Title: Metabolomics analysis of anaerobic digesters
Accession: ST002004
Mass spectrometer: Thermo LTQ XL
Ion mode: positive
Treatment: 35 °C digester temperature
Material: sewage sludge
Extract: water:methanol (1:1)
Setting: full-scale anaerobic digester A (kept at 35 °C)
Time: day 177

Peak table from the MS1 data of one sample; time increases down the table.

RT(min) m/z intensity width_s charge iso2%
16.10 112.895 2.1e4 20 - -
16.10 455.347 1.4e4 42 - -
16.10 66.149 1.2e4 174 - -
16.10 167.963 1.1e4 18 - -
16.10 568.331 1.1e4 15 - -
16.10 267.171 9.2e3 6 - -
16.11 146.093 1.9e4 9 - -
16.11 436.944 1.1e4 24 - -
16.11 69.044 8.1e3 9 - -
16.13 496.955 8.5e3 9 - -
16.14 391.284 1.3e4 78 - -
16.14 81.520 9.8e3 11 - -
16.16 181.028 3.8e5 7 - -
16.16 165.109 1.4e5 4 - -
16.17 411.321 1.0e4 7 - -
16.17 114.892 9.6e3 7 - -
16.17 320.978 8.3e3 8 - -
16.19 201.026 1.1e5 97 - -
16.19 164.119 1.5e4 18 - -
16.19 158.986 1.3e4 5 - -
16.19 356.472 1.3e4 14 - -
16.20 64.015 4.5e5 4 - -
16.20 378.321 9.6e3 9 - -
16.20 277.104 9.6e3 29 - -
16.20 452.919 7.7e3 4 - -
16.22 79.990 1.0e4 13 - -
16.22 59.053 8.0e3 8 - -
16.23 130.158 1.0e5 346 - -
16.23 287.116 7.0e4 11 - -
16.23 242.087 1.3e4 58 - -
16.25 256.939 1.2e4 46 - -
16.25 166.114 1.1e4 28 - -
16.26 166.116 9.0e3 8 - -
16.28 98.975 2.8e4 19 - -
16.28 200.014 1.1e4 9 - -
16.28 207.158 7.6e3 19 - -
16.29 193.142 1.1e4 28 - -
16.31 101.071 5.5e4 38 - -
16.31 191.022 1.1e4 24 - -
16.32 165.109 1.7e5 20 - -
16.32 118.086 3.4e4 97 - -
16.32 567.328 2.3e4 70 - -
16.32 325.073 1.7e4 53 - -
16.34 200.018 3.0e4 6 - -
16.34 112.895 2.4e4 14 - -
16.34 243.287 1.2e4 42 - -
16.34 139.990 1.0e4 27 - -
16.34 256.945 8.2e3 13 - -
16.35 217.104 9.0e3 16 - -
16.37 192.141 3.3e4 4 - -
16.37 176.139 2.9e4 26 - -
16.37 267.171 8.9e3 14 - -
16.38 155.154 1.3e4 66 - -
16.38 104.107 1.0e4 8 - -
16.38 109.076 8.4e3 26 - -
16.40 223.005 1.1e4 21 - -
16.41 81.987 5.7e4 29 - -
16.43 87.091 1.4e5 38 - -
16.43 370.295 1.6e4 33 - -
16.44 98.975 2.2e4 5 - -
16.44 356.472 1.2e4 22 - -
16.46 164.107 4.5e4 7 - -
16.46 141.005 1.7e4 8 - -
16.47 200.032 1.0e4 28 - -
16.49 96.921 1.3e4 37 - -
16.49 256.948 1.2e4 23 - -
16.49 158.981 1.1e4 6 - -
16.49 185.021 9.5e3 20 - -
16.49 201.020 9.1e3 30 - -
16.49 289.113 9.0e3 7 - -
16.50 218.033 3.6e5 5 - -
16.50 287.116 7.5e4 21 - -
16.50 242.284 5.8e4 358 - -
16.50 158.985 2.2e4 12 - -
16.50 277.477 1.2e4 16 - -
16.52 192.141 5.0e4 57 - -
16.52 159.015 9.7e3 13 - -
16.52 459.350 7.4e3 5 - -
16.53 330.897 1.0e4 9 - -
16.53 222.026 7.3e3 8 - -
16.55 81.520 1.2e4 19 - -
16.55 90.526 9.3e3 11 - -
16.55 158.002 7.8e3 8 - -
16.55 259.060 7.6e3 6 - -
16.55 239.106 7.3e3 15 - -
16.56 146.980 1.9e4 16 - -
16.56 158.986 1.8e4 20 - -
16.56 167.963 1.4e4 9 - -
16.56 164.120 1.2e4 27 - -
16.56 164.119 7.6e3 7 - -
16.57 112.895 2.2e4 19 - -
16.57 104.107 1.4e4 18 - -
16.57 391.223 8.3e3 4 - -
16.59 288.117 1.2e4 44 - -
16.59 267.172 7.6e3 12 - -
16.60 200.019 3.1e4 25 - -
16.60 524.304 1.5e4 20 - -
16.60 268.102 1.4e4 45 - -
16.60 183.061 1.1e4 29 - -
16.62 213.934 1.6e4 39 - -
16.62 193.142 8.0e3 6 - -
16.63 274.274 1.5e4 23 - -
16.63 124.086 1.3e4 25 - -
16.63 166.113 1.0e4 26 - -
16.63 167.109 9.4e3 8 - -
16.63 199.001 9.1e3 21 - -
16.63 330.336 8.4e3 6 - -
16.63 157.997 7.6e3 17 - -
16.63 59.073 7.3e3 32 - -
16.65 166.113 1.3e4 25 - -
16.65 96.921 1.2e4 31 - -
16.65 411.321 7.6e3 17 - -
16.66 219.017 4.2e5 28 - -
16.66 256.952 1.4e4 35 - -
16.68 208.990 1.2e4 42 - -
16.69 158.996 4.4e5 20 - -
16.69 218.033 3.4e5 21 - -
16.69 158.012 2.2e5 21 - -
16.69 98.975 2.7e4 12 - -
16.69 200.028 1.8e4 7 - -
16.69 72.879 7.5e3 43 - -
16.71 200.018 2.7e4 5 - -
16.71 206.991 1.6e4 66 - -
16.71 155.154 1.1e4 10 - -
16.72 158.986 1.1e4 7 - -
16.72 199.180 9.9e3 13 - -
16.72 218.974 7.6e3 20 - -
16.75 200.013 9.1e3 13 - -
16.77 287.116 7.2e4 10 - -
16.77 317.989 1.3e4 59 - -
16.77 164.120 1.1e4 6 - -
16.77 143.994 1.0e4 14 - -
16.77 195.122 8.0e3 9 - -
16.78 112.895 2.5e4 35 - -
16.80 241.528 1.2e4 11 - -
16.81 321.130 1.0e4 14 - -
16.83 98.975 2.6e4 7 - -
16.83 370.295 1.7e4 68 - -
16.83 198.950 1.7e4 54 - -
16.84 286.118 2.0e4 17 - -
16.84 223.005 1.0e4 35 - -
16.84 83.060 9.0e3 13 - -
16.84 232.928 8.5e3 22 - -
16.86 166.114 9.0e3 4 - -
16.87 178.125 2.7e4 4 - -
16.87 326.065 1.7e4 12 - -
16.87 158.984 1.4e4 16 - -
16.87 82.970 1.1e4 63 - -
16.87 191.022 9.9e3 33 - -
16.87 124.086 8.5e3 9 - -
16.89 114.091 1.3e4 17 - -
16.89 163.132 7.4e3 5 - -
16.90 325.072 1.7e4 32 - -
16.90 164.120 1.0e4 6 - -
16.90 330.336 8.2e3 16 - -
16.92 165.109 1.8e5 35 - -
16.92 112.896 1.7e4 10 - -
16.92 98.965 8.4e3 5 - -
16.92 391.224 8.3e3 17 - -
16.92 305.156 7.5e3 7 - -
16.93 287.116 7.3e4 9 - -
16.93 256.939 1.4e4 17 - -
16.93 358.012 1.3e4 25 - -
16.93 243.287 1.3e4 48 - -
16.93 183.047 1.2e4 7 - -
16.95 98.975 2.1e4 9 - -
16.95 378.321 7.3e3 7 - -
16.96 77.071 1.8e4 12 - -
16.96 200.031 1.2e4 9 - -
16.96 242.087 1.1e4 26 - -
16.96 257.967 9.1e3 9 - -
16.96 499.374 8.6e3 9 - -
16.98 286.107 1.3e4 17 - -
16.98 131.162 9.2e3 22 - -
16.99 286.119 2.0e4 13 - -
16.99 411.321 1.1e4 19 - -
17.01 114.091 2.2e4 14 - -
17.01 572.942 7.5e3 17 - -
17.02 158.996 4.0e5 8 - -
17.02 105.042 1.8e4 17 - -
17.02 217.104 1.1e4 29 - -
17.04 146.094 1.3e4 10 - -
17.05 81.987 4.8e4 38 - -
17.05 551.353 9.9e3 4 - -
17.05 155.154 8.2e3 7 - -
17.05 69.045 7.8e3 8 - -
17.07 200.019 3.4e4 12 - -
17.07 124.094 2.5e4 24 - -
17.07 117.113 2.2e4 20 - -
17.07 104.992 2.1e4 29 - -
17.07 546.399 1.8e4 28 - -
17.10 164.104 3.2e4 5 - -
17.10 200.031 1.3e4 7 - -
17.10 165.115 1.1e4 28 - -
17.10 200.014 9.6e3 6 - -
17.10 168.122 9.1e3 30 - -
17.10 114.892 8.6e3 21 - -
17.11 77.071 2.4e4 5 - -
17.11 193.143 1.1e4 34 - -
17.12 199.001 1.1e4 19 - -
17.12 207.158 8.5e3 6 - -
17.14 268.097 2.7e4 6 - -
17.14 288.117 9.8e3 21 - -
17.14 59.073 8.5e3 37 - -
17.15 117.113 1.5e4 12 - -
17.15 218.974 7.8e3 9 - -
17.17 98.975 2.4e4 15 - -
17.17 81.520 8.3e3 6 - -
17.18 286.118 2.6e4 6 - -
17.18 273.167 8.4e3 12 - -
17.23 74.096 1.3e5 117 - -
17.24 204.994 2.6e4 32 - -
17.24 286.106 1.4e4 31 - -
17.24 208.990 1.3e4 33 - -
17.24 183.061 1.1e4 13 - -
17.24 358.367 1.1e4 19 - -
17.24 172.152 8.6e3 9 - -
17.24 194.709 8.0e3 10 - -
17.24 158.000 7.9e3 15 - -
17.24 181.978 7.7e3 5 - -
17.26 109.075 9.0e3 24 - -
17.27 165.109 1.8e5 12 1 -
17.27 165.965 2.0e4 13 - -
17.27 455.347 1.6e4 16 - -
17.27 267.172 9.8e3 13 - -
17.27 155.154 9.2e3 29 - -
17.27 411.321 8.1e3 4 - -
17.29 256.951 1.3e4 13 - -
17.29 199.001 1.1e4 9 - -
17.29 330.336 9.7e3 11 - -
17.29 100.112 9.1e3 8 - -
17.29 420.279 8.8e3 10 - -
17.30 104.992 1.5e4 22 - -
17.30 124.087 1.3e4 21 - -
17.33 165.109 1.9e5 15 1 -
17.33 199.038 1.5e5 54 1 -
17.33 356.472 8.1e3 12 - -
17.35 158.996 2.1e5 44 - -
17.35 98.975 2.4e4 14 - -
17.35 384.082 1.9e4 5 - -
17.36 136.940 1.2e5 78 - -
17.36 77.071 2.7e4 5 - -
17.36 200.014 8.4e3 7 - -
17.38 287.116 8.0e4 37 - -
17.38 146.093 2.1e4 21 - -
17.38 66.149 1.1e4 13 - -
17.39 105.042 2.1e4 7 - -
17.41 144.981 3.8e4 155 - -
17.41 158.985 1.8e4 12 - -
17.41 117.113 1.2e4 8 - -
17.44 198.185 3.5e4 194 - -
17.44 164.079 1.1e4 30 - -
17.44 163.132 9.3e3 23 - -
17.44 194.710 8.4e3 8 - -
17.44 240.015 7.5e3 32 - -
17.45 140.001 4.4e5 10 - -
17.45 164.116 3.2e4 31 - -
17.45 104.107 1.3e4 28 - -
17.45 96.921 1.3e4 67 - -
17.45 358.012 1.2e4 22 - -
17.45 146.099 1.1e4 4 - -
17.45 464.305 9.0e3 19 - -
17.47 158.012 1.2e5 79 - -
17.47 200.026 2.2e4 20 - -
17.47 288.117 1.2e4 5 - -
17.47 79.990 1.1e4 7 - -
17.48 524.305 1.4e4 19 - -
17.48 200.042 1.4e4 19 - -
17.50 551.354 8.9e3 9 - -
17.50 568.331 7.6e3 10 - -
17.51 279.158 2.4e4 33 - -
17.51 167.110 8.0e3 19 - -
17.53 153.090 1.0e4 5 - -
17.53 124.087 8.6e3 10 - -
17.54 168.122 1.5e4 20 - -
17.54 131.162 1.2e4 10 - -
17.54 223.005 8.3e3 11 - -
17.56 325.069 1.6e4 13 - -
17.56 143.994 9.5e3 7 - -
17.57 87.091 2.5e4 18 - -
17.60 219.017 2.5e5 56 - -
17.60 200.026 3.4e4 4 - -
17.60 158.984 1.9e4 10 - -
17.60 464.304 1.1e4 7 - -
17.60 158.981 1.1e4 12 - -
17.60 298.994 8.7e3 18 - -
17.62 165.109 2.1e5 21 1 -
17.62 256.973 3.9e4 10 - -
17.62 241.528 2.0e4 7 - -
17.62 255.989 1.7e4 9 - -
17.62 611.354 1.4e4 25 - -
17.62 197.955 1.0e4 18 - -
17.63 200.031 8.6e3 4 - -
17.63 378.321 8.1e3 8 - -
17.65 59.059 3.2e4 9 - -
17.65 109.075 8.8e3 12 - -
17.66 208.990 1.4e4 20 - -
17.66 524.304 1.0e4 8 - -
17.68 287.116 8.9e4 24 1 -
17.68 118.086 3.0e4 37 - -
17.68 104.992 1.9e4 41 - -
17.68 325.072 1.7e4 52 - -
17.68 199.180 1.3e4 5 - -
17.68 274.273 1.3e4 19 - -
17.68 436.253 1.0e4 10 - -
17.68 223.005 8.2e3 16 - -
17.68 114.892 7.7e3 12 - -
17.69 268.097 1.9e4 13 - -
17.69 159.999 9.5e3 6 - -
17.69 143.994 7.7e3 8 - -
17.70 256.952 1.2e4 27 - -
17.72 164.106 5.7e4 7 - -
17.72 286.119 2.3e4 8 - -
17.72 153.090 9.2e3 36 - -
17.73 151.096 1.4e4 15 - -
17.73 202.019 1.1e4 25 - -
17.73 302.305 1.0e4 26 - -
17.73 277.104 1.0e4 37 - -
17.73 391.224 7.6e3 12 - -
17.75 83.060 1.0e4 43 - -
17.75 317.989 7.6e3 8 - -
17.76 192.141 4.7e4 39 - -
17.78 326.067 1.5e4 27 - -
17.78 164.099 1.2e4 21 - -
17.78 158.987 8.7e3 9 - -
17.78 358.012 8.7e3 8 - -
17.81 590.425 8.0e3 19 - -
17.81 568.330 7.4e3 10 - -
17.82 114.091 1.8e4 27 - -
17.82 131.162 9.0e3 8 - -
17.82 185.021 8.3e3 7 - -
17.84 181.028 3.7e5 14 - -
17.84 81.987 3.8e4 17 - -
17.84 200.026 2.2e4 14 - -
17.84 105.042 1.8e4 8 - -
17.84 164.121 1.2e4 21 - -
17.84 411.321 9.4e3 12 - -
17.85 326.066 1.5e4 42 - -
17.85 124.095 1.5e4 10 - -
17.87 277.477 1.3e4 21 - -
17.87 191.022 8.2e3 16 - -
17.88 140.001 4.0e5 9 - -
17.88 158.986 9.7e3 6 - -
17.90 330.336 1.1e4 33 - -
17.90 193.143 8.5e3 24 - -
17.91 98.975 2.2e4 21 - -
17.91 66.150 9.3e3 208 - -
17.93 146.980 1.8e4 50 - -
17.93 167.963 1.2e4 71 - -
17.93 199.000 1.1e4 13 - -
17.93 138.938 1.1e4 6 - -
17.94 172.152 8.8e3 10 - -
17.94 317.989 8.4e3 10 - -
17.96 87.091 1.6e4 26 - -
17.96 150.094 1.3e4 78 - -
17.97 98.975 2.0e4 20 - -
17.97 146.094 1.9e4 19 - -
17.97 547.402 8.8e3 5 - -
17.97 163.132 8.4e3 11 - -
17.97 280.162 7.5e3 8 - -
18.00 88.075 9.1e4 93 - -
18.00 158.984 1.5e4 10 - -
18.00 590.425 8.0e3 8 - -
18.02 59.073 7.9e3 82 - -
18.03 435.250 2.0e4 68 - -
18.03 155.154 1.1e4 8 - -
18.03 267.171 9.5e3 27 - -
18.03 289.113 7.4e3 24 - -
18.05 140.001 4.2e5 8 - -
18.05 286.107 1.4e4 20 - -
18.05 60.045 1.3e4 9 - -
18.06 288.117 1.2e4 16 - -
18.08 74.096 1.4e5 40 - -
18.08 199.038 1.1e5 94 - -
18.08 101.070 6.1e4 43 - -
18.08 146.094 2.0e4 5 - -
18.08 104.992 2.0e4 12 - -
18.08 114.091 1.8e4 9 - -
18.08 326.068 1.5e4 10 - -
18.08 158.985 1.3e4 14 - -
18.08 184.045 1.2e4 37 - -
18.08 109.076 1.1e4 20 - -
18.09 165.107 1.7e4 36 - -
18.09 503.376 1.2e4 16 - -
18.09 114.892 9.9e3 48 - -
18.09 139.989 9.3e3 20 - -
18.09 261.130 8.1e3 13 - -
18.11 287.116 1.0e5 13 - -
18.11 112.895 2.4e4 39 - -
18.11 411.320 1.2e4 8 - -
18.11 268.103 8.3e3 10 - -
18.12 165.109 2.1e5 24 - -
18.12 164.114 2.9e4 11 - -
18.12 164.118 1.2e4 11 - -
18.12 474.974 1.2e4 21 - -
18.12 146.099 1.1e4 20 - -
18.12 60.057 9.7e3 11 - -
18.12 146.095 9.5e3 7 - -
18.12 124.086 9.2e3 32 - -
18.12 459.351 8.9e3 19 - -
